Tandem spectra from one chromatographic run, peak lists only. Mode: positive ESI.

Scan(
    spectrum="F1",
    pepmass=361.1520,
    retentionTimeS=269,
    mz=[303.179,255.127,273.129,301.140,303.159,262.155,278.141,274.127,285.171,262.211,213.110,275.063,304.185,302.216,173.106,279.169,301.124,146.107,127.030,171.005,209.171,297.194,280.169,149.018,241.092,280.148,235.153,279.036,288.151,161.093,244.163,255.111,279.155,303.200,117.074,121.082],
    h=[100,44,32,30,26,25,19,17,16,15,14,14,14,13,12,12,12,12,12,12,12,12,12,12,12,11,11,11,11,10,10,10,10,10,10,9]
)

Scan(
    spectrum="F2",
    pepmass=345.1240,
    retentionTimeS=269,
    mz=[229.071,230.077,145.083,145.091,286.233,126.053,218.170,208.143,327.185,240.128,310.210,305.132,230.066,147.085,206.114,233.067,263.131,128.079,267.078,98.077,122.063,264.156,297.061,288.118,219.035,259.165,281.115,287.218,206.159,140.069,287.077,145.072,122.108,206.895,217.022,246.042],
    h=[100,9,6,5,4,4,4,4,4,3,3,3,3,3,3,3,3,3,3,3,3,3,3,3,3,3,2,2,2,2,2,2,2,2,2,2]
)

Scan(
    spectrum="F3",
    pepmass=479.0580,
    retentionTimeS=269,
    mz=[367.076,149.025,419.130,432.961,207.073,297.174,239.132,462.247,433.178,326.187,381.293,146.099,207.063,198.077,266.140,183.101,296.228,373.201,435.234,108.072,265.103,168.106,191.037,240.216,309.103,340.198,129.070,293.105,386.115,306.060,235.143,351.318,368.064,84.039,189.053,256.155],
    h=[100,90,52,50,45,37,35,31,28,26,26,25,25,25,23,22,22,22,22,22,22,21,21,21,21,21,20,19,19,18,17,17,17,17,17,17]
)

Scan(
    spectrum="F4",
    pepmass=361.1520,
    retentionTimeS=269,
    mz=[303.181,100.119,149.024,280.160,304.182,217.072,303.171,155.055,344.224,97.069,163.121,153.087,235.143,227.131,154.093,202.128,219.105,183.127,280.862,173.033,183.089,195.111,213.147,303.126,325.153,207.073,201.103,343.112,255.116,262.167,109.098,150.114,318.197,198.031,241.112,288.132],
    h=[100,57,57,42,40,37,37,36,35,32,30,29,29,28,27,26,26,25,23,23,23,23,22,22,21,20,20,20,20,20,19,19,19,19,19,19]
)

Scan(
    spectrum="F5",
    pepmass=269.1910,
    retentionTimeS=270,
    mz=[112.112,158.118,170.120,112.029,107.085,170.155,113.124,109.105,135.114,124.111,121.027,100.114,117.077,106.032,114.094,195.115,93.004,189.091,144.040,214.943,158.098,172.091,153.119,148.122,135.123,220.153,97.102,123.080,87.006,88.042,96.093,142.908,162.123,97.069,145.096,146.001],
    h=[100,49,22,13,13,13,11,9,9,9,9,9,8,8,8,8,8,8,7,7,7,7,7,7,6,6,6,6,6,6,6,6,6,5,5,5]
)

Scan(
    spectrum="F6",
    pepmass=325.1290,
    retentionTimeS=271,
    mz=[244.098,138.056,243.084,208.077,205.092,239.089,105.047,307.160,308.217,325.129,114.090,123.049,120.047,298.188,226.196,71.052,100.118,190.075,153.028,226.082,231.048,107.052,183.114,283.097,169.085,224.072,239.096,226.091,133.105,285.085,175.091,264.136,79.055,159.079,265.214,290.222],
    h=[100,13,10,10,8,7,7,6,6,6,5,5,5,5,5,5,4,4,4,4,4,4,4,4,4,4,4,4,3,3,3,3,3,3,3,3]
)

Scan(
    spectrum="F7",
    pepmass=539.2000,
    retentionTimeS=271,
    mz=[335.142,216.103,303.106,391.243,95.086,428.262,140.111,305.166,503.360,521.191,186.093,479.220,521.120,312.187,439.136,499.124,163.079,318.237,410.765,442.660,114.104,265.078,274.110,72.056,377.114,264.161,504.175,530.307,129.071,283.095,406.165,517.875,522.182,203.046,203.059,262.111],
    h=[100,88,74,70,56,56,55,55,53,53,52,52,50,45,45,45,44,44,44,44,42,42,42,41,41,39,39,39,38,38,38,38,38,36,36,36]
)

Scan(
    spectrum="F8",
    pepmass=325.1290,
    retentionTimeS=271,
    mz=[244.099,325.125,308.236,228.119,216.106,236.878,180.067,166.057,244.063,84.963,137.048,238.049,208.069,285.101,160.122,270.217,109.066,114.095,154.057,237.116,307.168,308.143,125.086,159.121,211.095,210.110,276.082,117.082,157.107,247.135,265.090,138.047,236.104,243.150,173.061,215.066],
    h=[100,13,13,11,10,10,10,10,9,8,8,8,8,8,8,8,8,8,8,8,8,8,7,7,7,7,7,7,7,7,7,7,7,7,6,6]
)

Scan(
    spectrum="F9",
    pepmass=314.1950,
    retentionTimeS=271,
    mz=[172.135,154.124,254.208,255.215,277.102,254.218,189.044,154.135,145.019,233.066,240.121,232.149,155.121,271.133,293.145,173.135,114.091,136.120,218.094,189.039,174.076,89.061,249.118,133.103,233.086,174.066,152.055,232.170,271.118,161.096,161.064,277.090,165.089,196.121,303.108,131.088],
    h=[100,39,32,23,20,20,17,17,13,12,11,10,10,10,10,9,8,8,8,7,7,7,7,6,6,6,6,6,6,5,5,5,4,4,4,4]
)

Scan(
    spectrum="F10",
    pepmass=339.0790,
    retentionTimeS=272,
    mz=[145.029,212.105,177.056,240.066,212.113,258.119,258.090,262.123,289.075,151.110,173.098,222.126,114.095,258.106,149.021,158.108,178.067,265.103,105.076,117.034,221.133,123.086,166.116,181.106,209.001,233.106,253.069,170.999,161.065,89.035,201.010,220.131,257.138,135.100,69.030,133.071],
    h=[100,66,59,28,28,26,24,21,21,18,16,16,16,16,15,15,15,15,13,13,13,12,12,12,12,12,12,12,11,11,11,11,11,11,10,10]
)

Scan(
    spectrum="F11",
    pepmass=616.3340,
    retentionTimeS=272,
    mz=[576.910,209.162,191.125,571.172,407.093,599.120,393.104,401.111,178.087,329.148,380.075,556.137,420.189,326.069,470.267,487.257,174.150,446.985,469.238,577.128,123.083,214.148,248.066,304.072,356.117,433.449,439.188,299.070,389.983,491.075,185.062,302.115,476.339,334.215,519.239],
    h=[100,94,68,55,47,47,42,39,36,34,34,33,32,31,31,31,29,29,29,29,28,28,28,28,28,28,28,27,27,27,26,26,26,25,25]
)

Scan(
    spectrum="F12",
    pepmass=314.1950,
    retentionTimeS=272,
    mz=[172.137,233.071,293.142,254.217,271.133,218.102,174.070,183.074,154.124,114.099,183.083,249.112,145.016,277.094,189.044,154.132,227.103,161.065,152.059,196.083,240.115,196.139,109.098,233.139,69.075,139.054,157.060,205.091,233.126,155.128,114.091,219.147,112.114,82.988,155.095,183.090],
    h=[100,57,40,35,28,27,25,22,21,21,20,18,18,17,16,16,15,15,14,13,12,11,10,9,9,9,9,9,9,9,8,8,7,7,7,7]
)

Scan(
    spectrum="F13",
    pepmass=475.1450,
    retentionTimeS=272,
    mz=[207.064,475.144,143.091,466.679,207.075,278.060,149.025,417.126,112.112,458.246,394.091,415.198,416.190,372.250,226.099,457.188,86.098,361.186,370.098,434.184,207.085,107.046,142.103,216.018,299.970,219.060,429.232,351.119,385.237,251.098,317.122,107.052,113.074,133.086,283.176,344.257],
    h=[100,75,48,40,39,38,36,36,35,35,31,31,31,30,28,28,26,26,26,26,25,24,24,24,24,23,23,22,22,21,21,21,20,20,20,20]
)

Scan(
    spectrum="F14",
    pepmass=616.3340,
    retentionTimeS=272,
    mz=[514.859,292.105,561.499,88.016,599.302,453.128,365.161,487.201,517.184,273.197,160.980,213.083,365.025,374.120,385.152,485.239,500.176,551.732,222.081,156.072,356.232,283.025,341.198,410.116,424.207,457.146,581.288,589.170,147.116,526.246,530.174,575.221,459.201,513.100,549.251,559.193],
    h=[100,86,85,69,68,63,60,60,60,52,51,51,51,51,49,48,48,43,42,40,40,38,38,38,38,38,38,38,37,37,37,37,35,35,35,35]
)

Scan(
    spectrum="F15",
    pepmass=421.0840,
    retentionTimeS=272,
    mz=[305.100,215.052,363.072,273.095,306.107,247.056,331.117,215.063,247.073,149.022,403.096,403.113,381.196,364.076,331.104,248.071,274.099,306.163],
    h=[100,21,17,12,12,8,8,7,7,6,5,4,4,3,3,2,2,2]
)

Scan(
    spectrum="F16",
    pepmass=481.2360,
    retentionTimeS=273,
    mz=[207.070,301.125,366.151,208.078,464.111,142.066,462.161,349.202,400.211,392.117,326.150,161.098,438.255,183.073,234.077,421.167,126.127,376.968,405.132,293.188,438.213,259.087,280.079,407.187,224.107,435.196,464.238,223.153,86.101,253.066,393.120,449.254,453.205,181.070,135.080,208.149],
    h=[100,78,67,60,58,55,55,53,52,51,47,46,46,45,45,45,43,43,43,42,42,40,40,38,37,37,37,34,33,33,33,33,33,32,31,31]
)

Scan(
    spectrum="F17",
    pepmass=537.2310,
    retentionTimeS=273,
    mz=[349.191,426.141,327.214,520.287,233.958,265.093,352.140,143.089,249.123,400.162,350.192,199.037,348.063,438.168,176.055,140.081,219.112,226.127,196.126,528.741,422.949,313.051,363.242,188.114,310.180,181.058,207.065,479.260,161.058,286.081,392.098,286.149,327.252,335.074,355.151,451.312],
    h=[100,95,87,85,82,65,52,48,48,48,46,45,45,45,40,38,38,38,37,37,35,34,34,33,33,32,32,32,30,30,30,29,29,29,29,29]
)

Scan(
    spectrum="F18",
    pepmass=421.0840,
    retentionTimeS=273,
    mz=[305.101,215.053,363.070,273.096,331.117,247.059,306.105,287.090,149.024,403.104,307.171,274.094,345.060,87.047,153.088,364.065],
    h=[100,25,15,12,10,10,7,4,4,3,3,2,2,2,2,2]
)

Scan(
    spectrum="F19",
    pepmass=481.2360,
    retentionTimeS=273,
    mz=[481.235,463.237,464.260,239.142,439.063,133.099,364.129,315.184,385.129,109.102,222.079,314.983,421.184,212.089,404.197,398.978,277.080,464.278,389.178,383.097,220.138,234.038,157.054,193.817,258.124,383.188,422.163,100.111,122.042,187.990,407.139,99.993,343.216,215.106,275.100,335.214],
    h=[100,34,31,24,23,22,22,20,18,18,16,16,16,15,15,15,14,14,14,11,11,10,10,10,10,10,10,10,10,10,10,9,9,9,9,9]
)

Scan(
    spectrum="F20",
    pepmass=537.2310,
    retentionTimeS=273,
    mz=[207.074,231.086,466.748,505.263,223.160,387.164,464.220,177.151,528.894,400.115,479.249,330.178,140.029,140.069,449.223,388.166,182.058,314.070,182.087,467.702,342.733,241.042,455.215,497.139,391.104,193.123,249.113,380.132,476.283,496.067,155.068,235.063,286.075,305.165,317.182,324.990],
    h=[100,82,70,68,61,52,51,50,50,48,46,43,41,40,39,38,37,36,35,35,32,30,30,30,29,28,28,28,28,28,27,27,27,27,27,27]
)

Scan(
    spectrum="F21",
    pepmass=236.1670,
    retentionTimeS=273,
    mz=[218.190,162.129,219.193,137.136,107.091,95.088,161.130,145.102,162.111,109.070,81.072,78.028,190.087,112.954,105.068,119.086,121.106,126.098,108.044,160.113,123.115,148.123,110.059,110.066,134.092,80.011,109.103,166.959,196.110,70.059,70.066,105.078,143.081,92.052,133.098,93.988],
    h=[100,28,27,16,15,12,12,10,10,9,9,8,7,7,7,7,7,6,6,6,6,6,5,5,5,5,5,5,5,4,4,4,4,4,4,4]
)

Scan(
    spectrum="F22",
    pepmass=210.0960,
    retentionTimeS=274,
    mz=[195.103,208.114,194.094,132.088,96.087,194.104,129.052,79.056,86.958,136.079,132.083,178.076,139.087,117.062,107.090,109.101,154.067,193.066,149.026,122.942,91.076,91.054,136.031,137.032,194.083,65.036,131.059,115.053,160.989,206.241,60.081,152.079,196.133,196.110,105.000,182.115],
    h=[100,50,20,17,15,14,13,11,10,9,9,9,8,7,7,7,7,6,6,6,6,5,5,5,5,5,5,5,5,5,5,5,5,5,4,4]
)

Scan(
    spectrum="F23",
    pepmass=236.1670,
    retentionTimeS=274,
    mz=[218.192,219.195,133.102,105.074,154.090,135.085,162.128,115.003,95.091,121.102,117.071,103.059,109.103,150.058,107.094,146.102,106.075,134.100,219.183,79.991,175.133,135.078,159.117,91.057,104.961,119.089,153.112,70.069,140.104,105.065,124.117,128.059,218.152,166.079,106.973,219.159],
    h=[100,13,11,10,8,8,8,7,7,7,7,6,6,6,6,6,6,6,6,6,5,5,5,5,5,5,5,4,4,4,4,4,4,4,4,4]
)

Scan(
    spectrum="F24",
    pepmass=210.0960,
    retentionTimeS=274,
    mz=[195.104,194.093,196.110,194.106,195.114,208.112,180.081,117.066,129.076,165.076,182.094,182.108,193.114,133.094,117.058,196.092,121.031,175.066,152.104,169.087,128.075,151.040,182.078,183.090,139.065,116.035,149.031,103.058,84.020,108.083,123.112,166.063,193.091,141.058,166.074,77.040],
    h=[100,30,25,20,19,16,13,13,13,12,12,11,11,10,10,9,9,9,9,8,7,7,7,7,7,7,6,6,5,5,5,5,5,5,5,5]
)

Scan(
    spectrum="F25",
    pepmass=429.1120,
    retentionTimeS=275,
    mz=[215.051,215.092,237.076,215.065,179.028,157.055,100.117,255.083,207.031,215.083,232.059,201.182,254.144,301.214,330.039,219.132,197.052,254.162,325.085,171.151,263.131,390.337,89.062,204.138,198.034,421.101,135.098,249.104,372.022,139.122,409.714,113.095,179.177,236.163,142.121,175.056],
    h=[100,34,22,21,15,14,10,9,8,7,7,7,7,7,6,6,6,6,6,5,5,5,5,5,5,5,5,5,5,4,4,4,4,4,4,4]
)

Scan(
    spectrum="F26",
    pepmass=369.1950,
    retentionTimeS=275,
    mz=[193.082,112.112,352.235,204.095,93.037,254.074,226.053,369.200,154.098,351.219,264.166,162.068,217.164,289.202,181.110,353.765,275.163,169.110,311.181,264.154,307.236,352.267,244.094,293.169,109.104,166.134,196.110,137.097,203.099,207.052,303.841,313.041,203.003,263.172,185.119,224.063],
    h=[100,68,68,64,61,58,55,54,52,51,50,48,48,46,45,45,44,43,43,42,42,41,40,40,39,39,36,35,35,35,34,34,32,32,31,30]
)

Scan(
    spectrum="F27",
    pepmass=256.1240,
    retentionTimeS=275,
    mz=[98.025,111.044,133.099,80.014,100.099,135.079,224.150,98.106,129.054,175.088,175.121,198.122,226.154,199.153,219.068,113.062,129.073,111.080,167.085,70.031,114.091,116.036,117.074,199.141,74.062,91.057,144.090,138.030,87.043,110.055,161.097,211.080,110.102,81.072,169.106,212.156],
    h=[100,28,24,23,23,22,21,17,16,15,14,14,13,13,12,12,12,11,11,11,11,11,11,11,10,10,10,9,8,8,8,8,8,8,8,8]
)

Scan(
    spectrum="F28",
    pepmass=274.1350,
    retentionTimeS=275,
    mz=[98.024,116.035,83.086,170.118,88.040,180.101,156.070,156.062,152.108,98.099,126.093,198.115,170.129,70.029,171.119,117.040,100.112,81.072,180.113],
    h=[100,20,15,12,5,5,5,4,4,4,4,3,3,3,3,3,2,2,2]
)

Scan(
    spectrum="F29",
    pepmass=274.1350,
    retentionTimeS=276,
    mz=[98.024,116.036,170.119,88.041,83.085,180.105,83.091,100.042,156.063,152.110,192.103,157.066,187.078,126.096,98.100,192.124,117.037,156.070,139.039,87.044,81.070,111.045,129.071,80.014,134.048,198.124,192.137,128.068,70.028,79.058,99.025,129.076,99.010,128.108,55.058,143.086],
    h=[100,18,15,12,12,12,9,6,6,6,5,4,4,4,4,4,3,3,3,3,3,3,3,3,3,3,3,3,2,2,2,2,2,2,2,2]
)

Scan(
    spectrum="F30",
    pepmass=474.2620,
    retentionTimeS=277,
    mz=[87.043,133.086,87.049,89.059,177.117,434.130,321.125,457.138,256.945,240.075,457.108,205.113,457.266,304.248,88.050,456.292,133.095,349.197,413.244,219.148,373.116,160.136,397.037,102.064,179.065,231.128,266.154,289.697,396.267,247.065,460.105,207.098,259.123,337.246,251.164,257.014],
    h=[100,77,67,37,34,17,15,15,15,13,13,12,12,12,12,12,11,11,11,10,10,10,10,10,10,10,10,10,10,9,9,8,8,8,8,8]
)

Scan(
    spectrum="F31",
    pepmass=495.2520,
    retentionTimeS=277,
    mz=[265.107,213.136,485.738,477.203,305.130,254.180,241.089,167.045,179.080],
    h=[100,65,64,61,53,49,48,42,42]
)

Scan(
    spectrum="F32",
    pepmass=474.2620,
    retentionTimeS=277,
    mz=[87.044,133.085,177.114,395.171,417.116,103.048,457.149,89.058,237.049,103.037,100.116,175.106,131.071,143.037,198.081,292.150,112.119,211.055,456.161,456.250,416.154,93.074,90.068,226.283,399.104,169.049,312.191,145.100,334.208,374.085,457.217,298.180,161.038,391.155,219.076,292.216],
    h=[100,44,12,12,10,10,8,8,7,7,6,6,6,6,6,6,5,5,5,5,5,5,5,5,5,5,5,4,4,4,4,4,4,4,4,4]
)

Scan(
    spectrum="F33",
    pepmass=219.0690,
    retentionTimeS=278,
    mz=[120.081,91.054,141.012,115.056,133.034,137.105,201.045,161.098,176.070,162.093,120.956,131.084,143.073,191.113,202.099,137.118,89.077,204.169,142.037,163.081,81.059,119.084,173.051,203.129,103.053,147.122,205.091,130.086,89.083,109.995,102.044,106.086,122.097,123.069,202.067,105.052],
    h=[100,37,36,22,18,17,16,16,14,13,11,11,11,11,11,11,10,10,10,10,9,9,9,8,8,8,8,8,7,7,7,7,7,7,7,7]
)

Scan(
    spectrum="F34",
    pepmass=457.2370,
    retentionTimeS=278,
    mz=[87.044,133.087,87.052,89.060,418.101,151.097,173.086,245.007,125.097,297.032,152.048,275.203,115.077,156.143,430.204,195.070,283.054,405.115,103.047,108.086,130.048,402.154,440.276,192.072,344.160,347.089,368.072,101.066,181.064,297.157,130.068,158.120,177.110,259.123,280.185,401.256],
    h=[100,47,31,23,21,19,16,16,16,16,15,14,14,14,14,13,13,12,12,12,12,12,12,12,12,12,12,11,11,11,11,11,11,10,10,10]
)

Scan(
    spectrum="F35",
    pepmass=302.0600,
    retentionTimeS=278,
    mz=[93.990,204.981,123.009,132.014,115.010,220.132,160.988,149.025,115.003,247.274,205.177,141.024,176.106,167.999,147.093,206.987,217.975,205.994,203.123,124.053,161.035,285.197,170.037,105.066,121.086,117.006,150.027,247.091,122.064,114.096,226.072,161.000,110.075,206.025,283.145,159.105],
    h=[100,91,82,61,44,43,30,26,24,19,19,19,16,16,15,14,13,12,12,11,11,11,11,11,10,10,10,10,9,9,8,8,8,8,8,7]
)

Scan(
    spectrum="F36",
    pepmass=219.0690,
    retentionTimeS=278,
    mz=[120.087,120.078,144.078,187.097,116.059,160.118,77.041,107.092,161.099,202.054,80.010,141.012,137.110,190.074,117.078,115.009,202.029,217.096,91.054,99.015,129.073,141.069,145.098,145.111,175.127,145.078,99.005,128.067,173.060,191.015,106.064,146.071,137.103,158.110,164.120,174.136],
    h=[100,58,17,17,16,15,15,14,14,13,12,10,10,10,9,9,9,9,8,8,8,8,8,8,8,8,7,7,7,7,7,7,7,7,7,7]
)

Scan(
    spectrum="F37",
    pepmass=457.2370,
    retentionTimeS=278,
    mz=[457.235,87.044,133.082,154.091,89.067,157.097,203.083,342.139,129.061,268.073,439.214,89.058,117.074,195.057,174.057,302.047,326.136,338.203,137.095,237.119,108.085,149.030,203.109,414.195,186.121,208.138,359.176,260.089,331.133,439.233,81.074,122.025,173.120,261.046,323.100,373.129],
    h=[100,45,16,11,9,8,8,8,7,7,6,6,6,6,5,5,5,5,5,5,5,5,5,5,5,5,5,4,4,4,4,4,4,4,4,4]
)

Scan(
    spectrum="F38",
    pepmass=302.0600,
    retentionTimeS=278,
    mz=[93.989,161.042,123.019,123.008,168.001,204.988,115.015,204.980,160.990,220.132,114.094,132.009,115.005,132.017,149.026,79.995,167.992,147.102,147.076,59.050,206.021,243.115,97.066,184.083,204.112,143.043,191.061,174.118,137.042,160.999,206.082,256.130,120.080,121.067,121.109,78.024],
    h=[100,47,47,46,27,24,22,22,20,17,16,14,13,13,11,10,9,9,8,7,7,7,6,6,6,6,6,6,5,5,5,5,5,5,5,5]
)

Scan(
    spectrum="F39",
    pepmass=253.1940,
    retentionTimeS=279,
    mz=[112.114,142.121,171.151,83.093,145.097,100.115,236.131,126.059,60.045,194.097,154.119,121.104,113.118,98.981,161.048,166.133,128.119,89.078,83.051,93.075,111.050,148.072,92.051,107.086,198.097,107.046,150.036,160.992,167.083,135.099,205.074,95.044,104.036,145.086,148.973,171.963],
    h=[100,38,12,9,9,9,8,8,6,5,5,5,5,5,5,4,4,4,3,3,3,3,3,3,3,3,3,3,3,3,3,3,3,3,3,3]
)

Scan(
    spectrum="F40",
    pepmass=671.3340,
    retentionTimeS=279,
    mz=[582.316,650.158,470.065,470.321,315.137,480.200,396.035,365.442,478.083,522.250,654.298,613.404],
    h=[100,67,48,46,44,41,38,37,37,37,37,35]
)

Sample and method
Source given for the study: cover crops
Study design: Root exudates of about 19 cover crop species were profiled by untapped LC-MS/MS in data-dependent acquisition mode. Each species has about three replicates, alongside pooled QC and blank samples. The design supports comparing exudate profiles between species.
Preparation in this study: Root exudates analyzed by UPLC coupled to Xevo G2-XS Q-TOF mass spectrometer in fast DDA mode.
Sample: material: root exudate
Data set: CoverCrop RootExudates LCMS/MS DDA
Keywords: cover crops
